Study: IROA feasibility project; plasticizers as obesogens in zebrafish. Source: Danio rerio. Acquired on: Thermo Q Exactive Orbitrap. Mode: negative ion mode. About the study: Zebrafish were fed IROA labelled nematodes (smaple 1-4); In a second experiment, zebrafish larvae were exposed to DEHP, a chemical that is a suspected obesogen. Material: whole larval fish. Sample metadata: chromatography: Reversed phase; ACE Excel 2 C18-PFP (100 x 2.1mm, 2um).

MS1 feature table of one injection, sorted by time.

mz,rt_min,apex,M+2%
478.064,10.03,6.9e4,-
376.106,10.03,4.1e4,-
155.071,10.03,3.2e4,-
173.118,10.03,7.0e4,-
444.159,10.03,3.2e4,-
484.081,10.04,3.8e4,-
406.065,10.04,2.5e4,-
158.978,10.05,9.8e4,-
171.103,10.05,9.1e4,-
209.036,10.05,5.3e4,-
243.160,10.05,3.2e4,-
211.097,10.05,3.0e4,-
226.027,10.05,2.9e4,-
88.003,10.05,2.5e4,-
198.936,10.05,2.6e4,-
260.113,10.06,6.2e4,-
186.041,10.06,5.5e4,-
347.243,10.07,7.6e4,-
494.156,10.07,4.5e4,-
176.960,10.07,3.2e4,-
215.128,10.07,2.5e4,-
249.022,10.09,2.5e4,-
361.140,10.09,1.4e5,4
304.914,10.09,4.7e4,-
164.927,10.10,1.5e5,-
146.961,10.10,1.1e5,-
92.025,10.12,4.8e4,-
164.957,10.12,5.9e4,-
325.130,10.13,3.0e4,-
143.035,10.14,6.9e4,-
186.041,10.14,5.0e4,-
260.113,10.14,4.0e4,-
112.989,10.15,5.3e4,-
257.139,10.15,3.6e4,-
245.048,10.15,6.2e4,-
251.096,10.16,6.2e4,-
367.212,10.18,2.7e4,-
112.998,10.21,7.6e4,-
187.097,10.22,2.6e4,-
90.998,10.23,2.7e4,-
175.959,10.23,8.1e4,-
215.128,10.24,1.5e5,-
178.949,10.24,5.3e4,-
92.025,10.24,4.9e4,-
232.914,10.24,2.8e4,-
347.244,10.24,7.4e4,-
239.092,10.25,3.5e4,-
181.087,10.25,2.6e4,-
112.989,10.26,6.3e4,-
310.930,10.27,7.0e4,-
213.113,10.28,3.7e4,-
264.012,10.28,5.8e4,-
155.071,10.29,3.5e4,-
319.131,10.30,1.1e5,2
245.056,10.30,3.6e4,-
180.030,10.30,2.6e4,-
166.924,10.31,5.1e4,-
215.128,10.31,4.3e4,-
243.124,10.31,2.8e4,-
292.846,10.33,4.5e4,-
294.843,10.33,1.0e5,48
92.025,10.34,4.7e4,-
290.144,10.34,4.7e4,-
273.171,10.34,2.9e4,-
367.214,10.35,4.7e4,-
378.919,10.35,4.6e4,-
225.113,10.36,2.9e4,-
92.025,10.38,4.8e4,-
375.166,10.39,1.8e5,5
278.143,10.39,2.7e4,-
340.122,10.39,5.6e4,-
449.277,10.39,4.8e4,-
93.008,10.42,3.7e4,-
283.119,10.42,3.0e4,-
211.098,10.42,9.2e4,-
223.098,10.42,4.0e4,-
243.069,10.42,2.9e4,-
112.989,10.43,5.4e4,-
179.108,10.43,3.2e4,-
531.301,10.43,3.5e4,8
92.025,10.45,4.7e4,-
237.111,10.45,7.5e4,-
85.004,10.47,7.6e4,-
439.246,10.48,5.0e4,29
287.151,10.49,5.3e4,-
227.129,10.49,3.1e4,-
171.103,10.50,5.9e4,-
329.233,10.53,3.4e4,-
92.025,10.55,5.2e4,-
169.033,10.55,4.9e4,-
173.118,10.56,1.1e5,-
417.213,10.56,2.6e4,-
112.989,10.56,5.6e4,-
153.007,10.56,2.6e4,-
92.025,10.57,4.5e4,-
310.164,10.57,1.5e5,-
85.004,10.58,8.9e4,-
87.008,10.58,4.6e4,-
119.947,10.58,3.9e4,-
278.153,10.58,2.7e4,-
439.247,10.60,4.2e4,34
210.040,10.60,7.5e4,-
316.947,10.61,7.2e4,-
92.025,10.62,4.5e4,-
330.138,10.63,8.4e4,3
169.087,10.64,7.1e4,-
267.086,10.65,2.5e4,-
335.124,10.68,7.0e4,-
180.973,10.68,1.9e5,-
271.154,10.68,2.8e4,-
197.963,10.69,3.4e4,-
452.921,10.69,2.5e4,-
92.007,10.69,8.2e4,-
146.966,10.70,3.8e4,-
141.092,10.70,2.6e4,-
446.906,10.71,2.5e4,-
403.197,10.72,3.9e4,-
104.954,10.74,7.7e4,-
384.936,10.74,3.4e4,-
227.129,10.74,3.6e4,-
248.960,10.75,1.4e5,-
93.008,10.75,3.5e4,-
306.919,10.75,3.2e4,-
238.931,10.76,3.7e4,-
225.150,10.77,6.3e4,-
85.004,10.77,9.3e4,-
223.098,10.77,2.6e4,-
112.989,10.78,5.3e4,-
165.056,10.78,3.3e4,-
170.944,10.80,2.9e4,-
229.144,10.80,2.9e4,-
90.998,10.81,2.6e4,-
351.217,10.83,8.3e4,-
241.145,10.83,5.6e4,-
129.976,10.84,9.0e4,-
169.087,10.84,3.9e4,-
135.971,10.85,4.0e4,-
93.007,10.86,3.5e4,-
314.183,10.86,3.9e4,-
502.090,10.86,2.5e4,-
314.101,10.87,2.6e4,-
333.145,10.87,1.7e5,-
155.861,10.87,1.0e5,-
156.269,10.87,9.4e4,-
428.086,10.87,8.1e4,-
545.241,10.87,5.2e4,-
356.086,10.87,4.5e4,-
401.132,10.87,4.2e4,-
130.041,10.87,2.7e4,-
586.274,10.87,2.5e4,-
266.116,10.87,1.0e5,37
92.007,10.87,9.8e4,-
120.057,10.87,3.5e4,-
376.070,10.87,3.3e4,-
230.505,10.87,2.9e4,-
613.226,10.87,2.4e4,-
157.064,10.88,1.9e5,-
551.255,10.88,1.4e5,-
84.081,10.88,1.3e5,-
328.116,10.88,9.9e4,-
155.866,10.88,6.0e4,-
564.293,10.88,5.8e4,-
98.995,10.88,5.4e4,-
804.383,10.88,3.9e4,-
350.099,10.88,2.9e4,-
736.400,10.88,1.6e5,-
276.145,10.88,1.0e5,-
304.158,10.88,4.8e4,-
93.008,10.88,4.6e4,-
619.243,10.88,3.5e4,-
730.383,10.88,2.9e4,-
496.073,10.88,2.8e4,-
326.127,10.89,7.3e4,-
434.100,10.89,7.2e4,-
315.117,10.89,1.8e5,-
109.040,10.89,4.7e4,-
149.994,10.89,3.1e4,-
92.025,10.90,6.3e4,-
431.228,10.90,5.7e4,-
89.024,10.91,4.0e4,-
187.134,10.91,2.8e4,-
309.170,10.93,3.1e4,-
176.960,10.93,2.6e4,-
154.991,10.94,2.6e4,-
129.976,10.94,9.6e4,-
104.954,10.94,7.4e4,-
196.025,10.95,8.2e4,-
112.998,10.95,7.1e4,-
397.221,10.96,1.4e5,-
365.210,10.96,3.3e4,35
271.192,10.97,4.5e4,-
301.166,10.98,4.0e4,-
310.930,10.99,5.9e4,-
170.944,10.99,3.1e4,-
329.177,10.99,3.8e4,-
251.126,11.00,4.9e4,-
361.140,11.00,2.9e4,-
90.998,11.00,2.6e4,-
378.919,11.01,4.0e4,-
166.924,11.01,3.7e4,-
